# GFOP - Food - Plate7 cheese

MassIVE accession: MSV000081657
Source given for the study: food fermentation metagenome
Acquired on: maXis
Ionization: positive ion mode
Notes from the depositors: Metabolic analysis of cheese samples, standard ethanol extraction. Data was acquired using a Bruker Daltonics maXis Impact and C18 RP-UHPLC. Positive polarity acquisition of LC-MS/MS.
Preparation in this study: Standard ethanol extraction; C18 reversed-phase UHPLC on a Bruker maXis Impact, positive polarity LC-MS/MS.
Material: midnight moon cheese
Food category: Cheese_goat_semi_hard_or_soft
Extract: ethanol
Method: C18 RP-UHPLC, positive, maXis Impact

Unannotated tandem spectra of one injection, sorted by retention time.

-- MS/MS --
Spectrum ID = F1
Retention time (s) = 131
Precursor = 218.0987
69.0716 = 68 / 84.9586 = 60 / 97.0685 = 74 / 110.9749 = 335
113.0357 = 60 / 116.9926 = 161 / 122.0196 = 60 / 122.0409 = 133
124.9922 = 242 / 125.0157 = 92 / 128.9856 = 798 / 133.0073 = 275
135.0033 = 1000 / 141.0237 = 56 / 143.0024 = 258 / 144.9998 = 59
146.9972 = 576 / 151.0166 = 64 / 153.0148 = 722 / 161.0112 = 337
161.0490 = 140 / 165.0064 = 510 / 171.0329 = 515 / 179.0225 = 314
179.0620 = 126 / 189.0440 = 979 / 207.0545 = 918 / 208.0554 = 54

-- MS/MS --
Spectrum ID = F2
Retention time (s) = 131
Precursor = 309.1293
116.9925 = 48 / 133.0069 = 437 / 135.0031 = 1000 / 136.0068 = 25
151.0200 = 88 / 152.9636 = 29 / 153.0139 = 782 / 167.0650 = 32
171.0251 = 23 / 175.0551 = 61 / 177.0506 = 143 / 189.0526 = 36
193.0630 = 61 / 195.0608 = 319 / 196.0661 = 31 / 207.0569 = 33
211.0749 = 40 / 213.0711 = 328 / 253.0990 = 28 / 263.1230 = 47
281.1335 = 70

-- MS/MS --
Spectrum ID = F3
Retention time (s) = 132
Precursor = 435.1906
143.0385 = 302 / 153.0200 = 62 / 159.0263 = 66 / 161.0479 = 629
171.0335 = 287 / 179.0597 = 518 / 180.0629 = 80 / 189.0432 = 420
197.0724 = 63 / 198.0518 = 84 / 207.0549 = 1000 / 208.0597 = 68
225.0633 = 534 / 229.1077 = 100 / 235.0483 = 129 / 243.0730 = 84
247.1222 = 296 / 255.0807 = 161 / 257.1069 = 99 / 275.1193 = 237
285.1036 = 53 / 293.1271 = 779 / 294.1293 = 122 / 295.1281 = 47
303.1126 = 135 / 321.1245 = 271 / 339.1297 = 277 / 433.2431 = 52

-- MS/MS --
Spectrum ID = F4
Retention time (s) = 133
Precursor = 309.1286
116.9922 = 46 / 133.0063 = 386 / 135.0034 = 1000 / 145.0006 = 42
151.0180 = 80 / 153.0134 = 578 / 167.0664 = 40 / 171.0275 = 37
175.0560 = 81 / 177.0503 = 120 / 193.0679 = 78 / 195.0595 = 305
207.0610 = 67 / 213.0705 = 244 / 253.0975 = 28 / 263.1204 = 43
281.1380 = 55 / 289.1357 = 29

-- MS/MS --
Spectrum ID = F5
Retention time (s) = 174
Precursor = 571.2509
181.0950 = 21 / 209.0914 = 31 / 217.1351 = 39 / 226.1189 = 61
245.1276 = 32 / 331.1611 = 65 / 346.1342 = 23 / 363.1630 = 20
428.2110 = 80 / 429.1973 = 29 / 456.1819 = 19 / 457.1829 = 31
458.1749 = 22 / 461.2140 = 20 / 474.1953 = 223 / 475.1977 = 65
490.1582 = 19 / 571.2480 = 1000

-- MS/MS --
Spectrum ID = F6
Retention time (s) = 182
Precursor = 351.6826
98.0211 = 111 / 103.0551 = 142 / 105.0724 = 129 / 106.0731 = 52
107.0257 = 354 / 110.0703 = 230 / 112.0194 = 57 / 116.0308 = 117
116.0727 = 80 / 121.0214 = 530 / 129.1056 = 62 / 130.0277 = 1000
131.0505 = 86 / 139.0303 = 160 / 140.0368 = 66 / 155.0433 = 53
163.0417 = 232 / 164.0496 = 168 / 173.0537 = 98 / 177.0216 = 228
186.0474 = 140 / 189.0530 = 67 / 195.0342 = 387 / 223.0192 = 54
226.1195 = 240 / 241.0390 = 209

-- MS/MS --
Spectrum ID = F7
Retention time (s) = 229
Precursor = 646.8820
70.0674 = 40 / 129.1043 = 39 / 147.0771 = 275 / 156.0754 = 52
173.1294 = 92 / 201.1268 = 79 / 216.0996 = 50 / 226.1167 = 40
226.1540 = 129 / 227.1037 = 67 / 244.1287 = 1000 / 245.1290 = 125
287.1722 = 52 / 422.2697 = 43 / 438.3082 = 49 / 475.7755 = 43
513.2664 = 39 / 634.4282 = 78 / 644.0136 = 57

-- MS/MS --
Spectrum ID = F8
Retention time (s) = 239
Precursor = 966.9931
116.0713 = 31 / 126.0551 = 21 / 186.0757 = 42 / 197.1303 = 26
204.0854 = 90 / 213.1235 = 1000 / 214.1253 = 117 / 290.0874 = 113
308.0967 = 51 / 312.1927 = 41 / 366.1384 = 31 / 654.3792 = 45
949.5731 = 54 / 950.5746 = 25

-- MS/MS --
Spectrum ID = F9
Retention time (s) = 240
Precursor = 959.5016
116.0709 = 27 / 126.0534 = 36 / 167.0330 = 21 / 186.0745 = 50
204.0849 = 101 / 213.1227 = 1000 / 214.1278 = 164 / 274.0923 = 161
292.1024 = 54 / 312.1935 = 72 / 366.1459 = 28 / 495.1824 = 29
541.2966 = 22 / 576.8282 = 32 / 577.3343 = 22 / 636.3721 = 32
654.3866 = 91 / 657.2342 = 21 / 850.4957 = 21 / 949.5698 = 60
950.5707 = 41

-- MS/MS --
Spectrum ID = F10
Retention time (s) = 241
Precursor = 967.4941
116.0728 = 25 / 126.0551 = 36 / 144.0655 = 23 / 167.0330 = 33
186.0736 = 47 / 204.0876 = 83 / 213.1237 = 1000 / 214.1271 = 104
215.1263 = 23 / 274.0924 = 69 / 290.0852 = 135 / 292.1065 = 37
312.1864 = 40 / 366.1384 = 36 / 576.8342 = 22 / 636.3792 = 22
642.3746 = 20 / 654.3843 = 39 / 655.3913 = 22 / 743.4091 = 35
743.9156 = 21 / 825.4362 = 33 / 850.5105 = 22 / 949.5680 = 86
950.5726 = 24 / 965.5812 = 25

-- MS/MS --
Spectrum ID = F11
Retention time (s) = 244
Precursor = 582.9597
70.0661 = 276 / 110.0717 = 270 / 129.1006 = 154 / 136.0721 = 101
166.0835 = 108 / 169.1331 = 210 / 170.1346 = 76 / 181.0950 = 95
197.1293 = 103 / 209.0956 = 80 / 213.1221 = 201 / 217.1336 = 180
226.1542 = 413 / 233.1294 = 110 / 245.1243 = 85 / 248.1540 = 78
263.1376 = 1000 / 264.1447 = 109 / 266.1612 = 239 / 268.1252 = 70
271.1660 = 76 / 274.1507 = 84 / 312.1517 = 107 / 320.1616 = 63
326.1681 = 193 / 371.6908 = 108 / 372.1858 = 68 / 377.1953 = 106
385.6882 = 79 / 389.2150 = 129 / 395.2056 = 206 / 489.2333 = 65
526.2450 = 101 / 527.2502 = 66 / 558.0192 = 83 / 579.7894 = 120

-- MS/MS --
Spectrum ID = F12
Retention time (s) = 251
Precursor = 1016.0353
126.0533 = 38 / 138.0515 = 29 / 186.0737 = 78 / 197.0470 = 25
204.0857 = 130 / 213.0630 = 40 / 213.1229 = 1000 / 214.1269 = 116
274.0909 = 125 / 275.0945 = 36 / 292.1015 = 80 / 293.1081 = 25
312.1916 = 53 / 366.1393 = 44 / 440.2502 = 23 / 495.1871 = 56
496.3131 = 21 / 534.3044 = 23 / 541.3005 = 41 / 607.3753 = 21
657.2390 = 52 / 767.4698 = 37 / 768.4780 = 45 / 935.5552 = 39
936.5684 = 28

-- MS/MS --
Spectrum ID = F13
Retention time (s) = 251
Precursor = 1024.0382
116.0725 = 21 / 126.0529 = 48 / 138.0437 = 20 / 186.0760 = 104
204.0883 = 165 / 205.0911 = 31 / 213.1226 = 1000 / 214.1249 = 122
272.0708 = 24 / 274.0904 = 59 / 290.0871 = 88 / 291.0957 = 30
292.0999 = 27 / 308.0946 = 30 / 312.1920 = 69 / 366.1386 = 55
495.1821 = 25 / 496.3228 = 20 / 541.2928 = 23 / 657.2153 = 23
673.2196 = 33 / 767.4644 = 45 / 836.4949 = 20 / 935.5504 = 22
936.5551 = 30

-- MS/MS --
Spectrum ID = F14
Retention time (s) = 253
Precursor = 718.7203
70.0664 = 70 / 86.0968 = 226 / 125.0696 = 50 / 155.0833 = 34
159.0925 = 88 / 171.1110 = 41 / 183.1123 = 70 / 185.1640 = 685
186.1681 = 106 / 199.1080 = 84 / 200.1374 = 76 / 211.1054 = 36
213.1595 = 599 / 214.1632 = 67 / 217.1176 = 1000 / 218.1221 = 136
228.1319 = 152 / 256.1431 = 86 / 284.1407 = 60 / 318.1652 = 92
326.2454 = 77 / 327.2062 = 52 / 327.2484 = 31 / 346.1774 = 34
399.1664 = 102 / 400.1678 = 40 / 403.1978 = 36 / 440.2860 = 57
527.2264 = 54 / 576.8002 = 44 / 684.8690 = 35 / 699.3698 = 53
718.7154 = 31

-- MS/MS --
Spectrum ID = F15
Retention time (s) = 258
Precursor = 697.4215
86.0970 = 78 / 101.0717 = 25 / 198.0863 = 74 / 200.1377 = 37
215.1125 = 50 / 225.0967 = 129 / 226.0821 = 120 / 228.1347 = 30
229.1536 = 317 / 230.1566 = 33 / 243.1079 = 812 / 244.1102 = 104
294.1415 = 50 / 310.1867 = 37 / 311.1702 = 198 / 312.1735 = 31
328.1972 = 117 / 329.2018 = 32 / 338.1817 = 210 / 339.1664 = 199
340.1657 = 38 / 341.2166 = 44 / 342.2346 = 72 / 343.2459 = 30
356.1916 = 1000 / 357.1935 = 175 / 423.2702 = 26 / 424.2580 = 43
441.2832 = 43 / 451.2633 = 135 / 452.2507 = 79 / 469.2750 = 447
470.2756 = 122 / 471.2827 = 23 / 679.4125 = 35 / 697.4242 = 115

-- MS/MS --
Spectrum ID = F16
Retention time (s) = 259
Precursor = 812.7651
70.0664 = 151 / 141.0672 = 108 / 155.0798 = 119 / 158.0922 = 86
168.0783 = 88 / 183.1478 = 312 / 211.1436 = 178 / 217.1180 = 1000
218.1221 = 128 / 228.1301 = 139 / 256.1469 = 73 / 266.1146 = 290
284.1378 = 88 / 310.2128 = 168 / 311.2225 = 67 / 318.1626 = 218
350.2161 = 88 / 351.2013 = 650 / 352.2021 = 152 / 368.2260 = 106
378.2110 = 79 / 379.1978 = 416 / 380.1967 = 149 / 399.1645 = 95
450.2731 = 184 / 478.2654 = 286 / 479.2694 = 176 / 719.7252 = 68
749.3819 = 84 / 749.8885 = 104 / 751.0682 = 81 / 806.4254 = 259
806.7651 = 146 / 807.0910 = 285 / 807.4089 = 95 / 812.7607 = 238

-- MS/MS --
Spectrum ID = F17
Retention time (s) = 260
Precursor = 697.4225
129.0990 = 48 / 198.0884 = 118 / 225.0990 = 235 / 226.0777 = 119
229.1512 = 271 / 243.1068 = 750 / 244.1104 = 76 / 279.1356 = 54
311.1690 = 236 / 328.1992 = 164 / 338.1785 = 264 / 339.1651 = 341
340.1658 = 79 / 341.2175 = 49 / 342.2315 = 74 / 356.1928 = 1000
357.1929 = 140 / 423.2588 = 49 / 424.2613 = 51 / 441.2793 = 49
451.2610 = 103 / 452.2547 = 65 / 469.2785 = 498 / 470.2746 = 129
679.4069 = 54 / 697.4211 = 52

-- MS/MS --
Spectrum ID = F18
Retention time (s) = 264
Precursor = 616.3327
120.0818 = 115 / 129.1048 = 109 / 136.0762 = 195 / 169.1328 = 271
194.1150 = 160 / 197.1231 = 104 / 198.1267 = 96 / 209.0873 = 116
291.1682 = 638 / 292.1692 = 219 / 326.1665 = 293 / 351.9542 = 189
393.9680 = 197 / 413.9733 = 131 / 415.9736 = 242 / 455.9821 = 285
475.9971 = 182 / 477.9907 = 417 / 540.0049 = 1000 / 558.0146 = 334

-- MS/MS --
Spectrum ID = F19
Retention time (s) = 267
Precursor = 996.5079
136.0758 = 92 / 217.1171 = 594 / 218.1220 = 98 / 233.1259 = 323
246.1232 = 84 / 247.1085 = 324 / 261.1204 = 266 / 264.1336 = 1000
265.1321 = 155 / 274.1194 = 186 / 278.1451 = 92 / 292.1274 = 523
293.1279 = 100 / 318.1627 = 85 / 372.1561 = 191 / 389.1819 = 504
390.1824 = 178 / 446.2014 = 140 / 507.2195 = 105 / 552.2397 = 107
658.3525 = 80 / 663.2720 = 112 / 680.3007 = 91 / 720.2919 = 88
899.1336 = 315 / 899.4629 = 502 / 899.8011 = 434 / 900.1387 = 186
900.4656 = 107 / 900.8069 = 67 / 990.1732 = 165 / 990.4991 = 238
990.8353 = 215 / 991.1669 = 161 / 991.5026 = 130 / 996.5099 = 614

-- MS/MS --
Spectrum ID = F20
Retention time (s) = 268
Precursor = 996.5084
70.0659 = 167 / 136.0748 = 117 / 202.0837 = 87 / 211.1432 = 86
217.1173 = 604 / 218.1204 = 156 / 233.1255 = 343 / 246.1237 = 176
247.1056 = 473 / 261.1217 = 489 / 264.1325 = 1000 / 265.1369 = 198
274.1215 = 151 / 278.1481 = 100 / 292.1274 = 528 / 293.1331 = 103
318.1631 = 191 / 351.1970 = 85 / 372.1565 = 179 / 389.1783 = 490
390.1823 = 125 / 446.1998 = 178 / 480.3116 = 95 / 552.2456 = 107
721.2935 = 89 / 899.1329 = 299 / 899.4667 = 553 / 899.7988 = 350
900.1339 = 218 / 900.4637 = 150 / 954.1598 = 90 / 990.1703 = 140
990.5099 = 211 / 990.8308 = 312 / 991.1811 = 199 / 996.5086 = 638

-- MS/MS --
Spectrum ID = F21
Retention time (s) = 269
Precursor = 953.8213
84.0820 = 108 / 101.0684 = 89 / 129.1011 = 251 / 130.0644 = 86
136.0733 = 286 / 159.0891 = 97 / 182.0803 = 99 / 198.1208 = 68
199.1215 = 68 / 211.1475 = 86 / 217.1175 = 614 / 218.1231 = 160
226.1179 = 295 / 230.1465 = 93 / 233.1274 = 391 / 234.1276 = 78
261.1231 = 342 / 279.1303 = 194 / 292.1267 = 117 / 293.1133 = 82
310.1391 = 111 / 318.1631 = 92 / 389.1818 = 137 / 390.1656 = 200
407.1918 = 831 / 408.1931 = 192 / 424.1851 = 131 / 471.3192 = 76
552.2399 = 192 / 593.2653 = 88 / 872.4837 = 87 / 876.1110 = 70
881.4510 = 78 / 881.7921 = 82 / 899.4670 = 82 / 953.8160 = 1000

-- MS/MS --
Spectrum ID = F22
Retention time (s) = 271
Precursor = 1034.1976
70.0647 = 40 / 86.0945 = 51 / 131.1168 = 147 / 136.0728 = 72
214.1543 = 63 / 217.1155 = 217 / 225.1214 = 136 / 233.1242 = 105
242.1475 = 1000 / 243.1498 = 134 / 261.1211 = 127 / 263.1342 = 73
268.1615 = 51 / 292.1270 = 53 / 318.1628 = 46 / 360.1885 = 388
361.1893 = 81 / 389.1779 = 186 / 405.2097 = 333 / 406.2132 = 94
417.1750 = 40 / 424.1839 = 40 / 446.1970 = 46 / 552.2397 = 47
793.3854 = 45 / 899.1302 = 110 / 899.4619 = 198 / 899.8029 = 116
900.1302 = 104 / 900.4656 = 38 / 953.4879 = 136 / 953.8171 = 222
954.1489 = 195 / 954.4875 = 106 / 954.8203 = 53 / 1034.1997 = 415

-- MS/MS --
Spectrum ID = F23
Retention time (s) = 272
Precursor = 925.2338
70.0652 = 47 / 84.0796 = 63 / 86.0958 = 55 / 115.0843 = 77
120.0788 = 47 / 129.1012 = 732 / 130.0992 = 53 / 136.0744 = 71
159.0902 = 183 / 182.0762 = 58 / 198.1196 = 64 / 212.1361 = 74
226.1170 = 329 / 230.1471 = 328 / 270.1789 = 121 / 279.1312 = 529
280.1334 = 100 / 292.1252 = 121 / 293.1080 = 95 / 310.1367 = 135
325.2201 = 78 / 343.2329 = 197 / 379.1584 = 46 / 390.1623 = 257
407.1888 = 1000 / 408.1942 = 208 / 593.2719 = 83 / 625.3531 = 48
815.9413 = 52 / 872.4732 = 57 / 878.9640 = 66 / 879.2134 = 58
879.4680 = 55 / 920.5007 = 46 / 922.0038 = 81 / 925.2368 = 296

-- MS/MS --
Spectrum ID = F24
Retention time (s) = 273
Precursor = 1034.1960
86.0944 = 50 / 129.1016 = 54 / 131.1169 = 173 / 186.0760 = 47
214.1492 = 66 / 217.1160 = 311 / 225.1232 = 120 / 233.1266 = 155
234.1267 = 63 / 242.1474 = 1000 / 243.1514 = 119 / 261.1204 = 131
263.1376 = 52 / 264.1322 = 71 / 274.0912 = 58 / 292.1255 = 61
310.2090 = 53 / 360.1880 = 431 / 389.1758 = 151 / 405.2091 = 213
406.2170 = 90 / 424.1832 = 75 / 446.1963 = 53 / 502.2650 = 63
755.4153 = 47 / 793.3852 = 50 / 899.1284 = 160 / 899.4667 = 118
899.7911 = 141 / 900.1238 = 90 / 953.4892 = 94 / 953.8145 = 179
954.1464 = 176 / 954.4822 = 131 / 954.8185 = 57 / 1034.1959 = 359

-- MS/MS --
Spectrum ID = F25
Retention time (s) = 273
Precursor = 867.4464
84.0804 = 101 / 86.0955 = 162 / 115.0852 = 109 / 129.1000 = 287
130.0634 = 124 / 136.0734 = 195 / 159.0898 = 344 / 160.0914 = 52
165.0514 = 50 / 182.0794 = 125 / 187.1423 = 210 / 197.1255 = 73
198.1223 = 80 / 215.1364 = 118 / 226.1155 = 356 / 227.1212 = 59
231.0929 = 55 / 240.1327 = 102 / 257.1952 = 56 / 292.1264 = 194
293.1093 = 106 / 310.1382 = 134 / 390.1620 = 344 / 391.1620 = 60
407.1880 = 1000 / 408.1929 = 173 / 533.2778 = 69 / 593.2628 = 137
697.3578 = 85 / 746.3975 = 59 / 800.4244 = 56 / 822.1755 = 120
862.6927 = 49 / 862.9313 = 96 / 863.4492 = 53 / 867.4476 = 538

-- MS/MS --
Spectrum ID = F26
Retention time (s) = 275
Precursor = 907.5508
183.1446 = 26 / 211.1414 = 41 / 226.1160 = 60 / 228.1298 = 40
229.1509 = 72 / 230.1109 = 141 / 231.1141 = 26 / 243.1060 = 42
339.1988 = 53 / 340.1566 = 130 / 341.1596 = 35 / 341.2126 = 46
342.2324 = 31 / 356.1876 = 48 / 408.2186 = 29 / 425.2453 = 91
436.2123 = 47 / 453.2402 = 451 / 454.2415 = 114 / 455.2422 = 26
521.3040 = 32 / 538.3287 = 233 / 539.3295 = 81 / 549.2946 = 69
566.3237 = 610 / 567.3239 = 201 / 568.3240 = 40 / 634.3833 = 36
651.4115 = 138 / 652.4115 = 49 / 662.3817 = 80 / 663.3832 = 31
679.4056 = 696 / 680.4056 = 262 / 681.4030 = 66 / 907.5502 = 1000

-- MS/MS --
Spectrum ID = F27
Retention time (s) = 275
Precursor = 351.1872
86.0803 = 32 / 86.0986 = 39 / 120.0798 = 1000 / 121.0821 = 72
158.1174 = 135 / 192.0990 = 299

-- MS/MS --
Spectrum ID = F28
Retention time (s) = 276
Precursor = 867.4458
84.0423 = 90 / 84.0796 = 141 / 86.0964 = 214 / 101.0688 = 122
115.0838 = 107 / 120.0826 = 85 / 129.0992 = 521 / 136.0739 = 348
159.0869 = 250 / 182.0771 = 156 / 187.1414 = 217 / 198.1200 = 94
215.1367 = 77 / 226.1165 = 351 / 233.1272 = 78 / 240.1295 = 92
270.1558 = 100 / 279.1299 = 100 / 292.1248 = 216 / 293.1143 = 141
310.1328 = 108 / 390.1626 = 273 / 391.1632 = 86 / 405.1850 = 77
407.1873 = 1000 / 408.1883 = 181 / 409.1967 = 72 / 412.1920 = 78
533.2784 = 108 / 697.3635 = 210 / 736.7285 = 75 / 745.7411 = 69
808.4200 = 90 / 821.9271 = 79 / 822.4359 = 82 / 867.4457 = 402

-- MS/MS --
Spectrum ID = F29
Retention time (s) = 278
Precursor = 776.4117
86.0965 = 66 / 101.0693 = 65 / 119.0804 = 49 / 120.0788 = 55
129.1002 = 180 / 136.0733 = 143 / 159.0883 = 52 / 169.1308 = 59
197.1269 = 98 / 230.1089 = 212 / 245.1097 = 1000 / 246.1137 = 123
261.1199 = 55 / 296.1918 = 168 / 298.1714 = 56 / 331.1546 = 151
342.1700 = 86 / 355.1578 = 145 / 356.1430 = 56 / 395.2618 = 95
397.2400 = 50 / 427.2614 = 74 / 430.2204 = 59 / 455.2582 = 157
472.2867 = 67 / 496.3098 = 54 / 527.2726 = 102 / 555.3138 = 91
583.3146 = 365 / 584.3164 = 101 / 626.3428 = 125 / 627.3433 = 48
682.3930 = 62 / 707.3897 = 137 / 725.4063 = 193 / 726.4156 = 102

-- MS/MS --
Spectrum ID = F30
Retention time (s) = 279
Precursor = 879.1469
86.0956 = 198 / 129.1006 = 997 / 136.0726 = 296 / 159.0884 = 284
169.1291 = 153 / 197.1265 = 358 / 226.1166 = 241 / 226.1501 = 401
230.1118 = 1000 / 230.1448 = 291 / 231.1133 = 165 / 270.1785 = 161
296.1925 = 683 / 298.1695 = 197 / 325.2196 = 164 / 331.1558 = 734
332.1584 = 155 / 340.1811 = 217 / 343.2287 = 137 / 395.2598 = 407
397.2381 = 242 / 405.7206 = 457 / 406.2217 = 143 / 527.2747 = 144
583.3140 = 431 / 626.3463 = 146 / 664.3606 = 182 / 665.3624 = 151
697.3604 = 137 / 701.4034 = 303 / 713.3869 = 159 / 725.4058 = 204
810.4409 = 963 / 811.4388 = 440 / 812.4435 = 217 / 873.1381 = 148

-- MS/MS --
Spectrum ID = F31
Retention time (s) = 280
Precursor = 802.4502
119.0795 = 156 / 120.0797 = 84 / 129.0999 = 225 / 169.1304 = 131
195.0722 = 109 / 197.1252 = 447 / 199.1040 = 103 / 202.1188 = 88
213.0858 = 98 / 226.1531 = 336 / 227.1004 = 191 / 230.1103 = 1000
231.1129 = 159 / 245.1256 = 114 / 246.1767 = 113 / 296.1923 = 469
298.1710 = 175 / 325.2179 = 86 / 331.1567 = 463 / 340.1821 = 115
342.1747 = 188 / 395.2629 = 279 / 397.2402 = 179 / 455.2600 = 185
471.3233 = 449 / 472.3253 = 121 / 496.3053 = 139 / 549.3180 = 224
549.8186 = 166 / 583.3166 = 335 / 584.3209 = 86 / 626.3400 = 101
627.4112 = 95 / 707.3998 = 130 / 725.4136 = 152 / 726.4077 = 83

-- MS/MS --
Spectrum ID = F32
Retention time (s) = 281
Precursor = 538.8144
84.0803 = 48 / 86.0955 = 171 / 101.0719 = 49 / 119.0482 = 41
129.0668 = 44 / 129.1003 = 438 / 136.0728 = 1000 / 147.0759 = 51
193.0942 = 881 / 194.0961 = 105 / 197.1266 = 42 / 214.1518 = 62
215.1339 = 83 / 221.0898 = 154 / 222.0950 = 37 / 225.1205 = 37
230.1103 = 38 / 240.0945 = 126 / 241.0793 = 40 / 242.1460 = 92
242.1836 = 93 / 243.1313 = 128 / 243.1673 = 68 / 249.1582 = 65
258.1052 = 319 / 260.1932 = 353 / 261.1959 = 87 / 325.1848 = 39
334.1698 = 76 / 353.1760 = 92 / 355.2312 = 70 / 371.1886 = 325
372.1877 = 47 / 373.2800 = 77 / 484.2713 = 107 / 486.3607 = 59

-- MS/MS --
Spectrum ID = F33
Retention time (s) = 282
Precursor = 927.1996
70.0647 = 21 / 84.0806 = 39 / 86.0952 = 68 / 120.0771 = 21
129.1006 = 339 / 130.0641 = 21 / 130.1048 = 36 / 136.0740 = 128
159.0879 = 60 / 216.0932 = 45 / 226.1166 = 93 / 226.1507 = 24
230.1470 = 126 / 231.1496 = 41 / 233.1247 = 54 / 239.1425 = 21
244.1638 = 25 / 256.1388 = 22 / 257.1579 = 27 / 270.1778 = 23
279.1301 = 1000 / 280.1340 = 156 / 287.1289 = 30 / 343.2291 = 68
389.1768 = 45 / 407.1888 = 46 / 512.2770 = 51 / 625.3563 = 65
808.4344 = 25 / 808.9374 = 21 / 923.0134 = 25 / 923.4991 = 22
924.0149 = 21 / 924.4817 = 39 / 924.7216 = 41 / 924.9817 = 27

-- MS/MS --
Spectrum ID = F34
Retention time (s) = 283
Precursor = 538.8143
84.0796 = 109 / 86.0957 = 184 / 87.0974 = 38 / 101.0694 = 50
129.0645 = 66 / 129.1016 = 359 / 130.1020 = 81 / 136.0738 = 995
137.0726 = 109 / 147.0734 = 55 / 159.1015 = 47 / 193.0950 = 1000
194.1000 = 149 / 197.1197 = 46 / 214.1503 = 95 / 221.0910 = 181
240.0948 = 126 / 241.0819 = 52 / 242.1496 = 79 / 242.1796 = 132
243.1322 = 66 / 243.1647 = 114 / 249.1566 = 66 / 258.1045 = 248
260.1526 = 43 / 260.1953 = 273 / 261.1910 = 43 / 325.1833 = 37
334.1803 = 68 / 353.1756 = 47 / 355.2275 = 58 / 371.1869 = 294
373.2808 = 49 / 400.1844 = 43 / 484.2714 = 76 / 486.3676 = 58

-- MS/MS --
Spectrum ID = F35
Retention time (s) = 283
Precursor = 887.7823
121.0274 = 39 / 126.0533 = 103 / 138.0544 = 48 / 144.0645 = 54
167.0304 = 65 / 168.0630 = 45 / 179.0331 = 41 / 186.0734 = 223
197.0439 = 77 / 204.0837 = 316 / 215.0517 = 48 / 245.1105 = 1000
246.1122 = 130 / 272.0735 = 71 / 274.0876 = 40 / 290.0835 = 448
291.0855 = 67 / 308.0937 = 84 / 342.1772 = 74 / 355.1578 = 36
366.1358 = 93 / 373.1646 = 35 / 455.2601 = 129 / 472.2864 = 54
511.1706 = 39 / 541.2916 = 79 / 555.3190 = 53 / 583.3170 = 425
584.3201 = 115 / 682.3876 = 46 / 767.4547 = 116 / 768.4641 = 54
827.4203 = 236 / 828.4194 = 115 / 829.4197 = 31 / 836.4784 = 39

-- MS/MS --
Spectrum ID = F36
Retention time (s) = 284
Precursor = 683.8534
86.0958 = 456 / 101.0700 = 242 / 120.0785 = 1000 / 121.0826 = 155
129.1007 = 571 / 130.0629 = 92 / 136.0734 = 591 / 159.0892 = 187
165.0530 = 129 / 182.0780 = 379 / 199.1767 = 216 / 219.1098 = 100
226.1144 = 84 / 227.1712 = 110 / 233.1610 = 98 / 272.1315 = 106
279.1304 = 131 / 293.1580 = 150 / 295.1611 = 445 / 296.1692 = 104
307.1574 = 127 / 371.1847 = 784 / 371.6877 = 312 / 372.1830 = 90
375.1750 = 91 / 403.1712 = 331 / 406.7010 = 718 / 407.2039 = 332
480.2352 = 243 / 480.7362 = 313 / 481.2415 = 106 / 536.7784 = 114
537.2788 = 119 / 585.3124 = 137 / 613.3053 = 485 / 614.3091 = 115

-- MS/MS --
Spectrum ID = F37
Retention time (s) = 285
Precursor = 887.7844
121.0267 = 41 / 126.0532 = 86 / 129.1001 = 57 / 136.0742 = 112
144.0636 = 76 / 167.0335 = 104 / 179.0303 = 45 / 186.0740 = 198
197.0449 = 73 / 197.1275 = 39 / 204.0843 = 323 / 215.0526 = 61
245.1101 = 1000 / 246.1122 = 79 / 272.0712 = 61 / 274.0893 = 164
290.0837 = 276 / 291.0859 = 42 / 292.1008 = 61 / 294.1763 = 38
308.0928 = 105 / 342.1751 = 64 / 355.1570 = 80 / 366.1369 = 107
440.2408 = 38 / 455.2635 = 109 / 472.2850 = 42 / 541.2910 = 54
542.3025 = 37 / 555.3275 = 57 / 583.3152 = 356 / 584.3223 = 107
767.4589 = 110 / 768.4622 = 54 / 827.4216 = 209 / 828.4189 = 77

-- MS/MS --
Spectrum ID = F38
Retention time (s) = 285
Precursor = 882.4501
120.0792 = 65 / 126.0532 = 80 / 129.1006 = 344 / 136.0733 = 91
144.0633 = 85 / 159.0895 = 93 / 167.0328 = 94 / 186.0730 = 241
197.0424 = 116 / 204.0834 = 252 / 230.1474 = 68 / 233.1255 = 83
244.1255 = 112 / 245.1099 = 1000 / 246.1123 = 101 / 256.0785 = 88
274.0886 = 479 / 275.0918 = 79 / 292.0992 = 167 / 342.1803 = 93
355.1551 = 69 / 366.1333 = 70 / 389.1794 = 65 / 405.7255 = 88
406.2244 = 75 / 455.2592 = 130 / 472.2838 = 71 / 541.2903 = 106
583.3149 = 424 / 584.3149 = 107 / 682.3855 = 59 / 767.4618 = 106
810.4380 = 229 / 811.4421 = 129 / 827.4177 = 250 / 828.4292 = 114

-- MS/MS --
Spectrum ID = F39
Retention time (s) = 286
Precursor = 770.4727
129.1002 = 31 / 171.1476 = 33 / 197.1255 = 27 / 199.1410 = 82
245.1252 = 43 / 279.1676 = 33 / 298.2073 = 21 / 342.1760 = 29
360.1865 = 38 / 376.2192 = 112 / 377.2238 = 28 / 395.2625 = 27
473.2703 = 1000 / 474.2730 = 286 / 475.2766 = 47 / 572.3397 = 49
770.4707 = 63

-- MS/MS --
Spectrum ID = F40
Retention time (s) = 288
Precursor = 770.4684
120.0781 = 33 / 129.0997 = 111 / 136.0729 = 34 / 159.0892 = 59
171.1469 = 39 / 197.1263 = 32 / 199.1404 = 72 / 217.1295 = 27
230.1448 = 23 / 245.1235 = 48 / 279.1667 = 35 / 296.1907 = 33
298.2081 = 24 / 302.1471 = 21 / 342.1726 = 28 / 360.1884 = 24
376.2164 = 127 / 377.2237 = 28 / 395.2552 = 24 / 473.2675 = 1000
474.2700 = 260 / 475.2752 = 48 / 572.3367 = 50 / 573.3410 = 21
770.4647 = 60
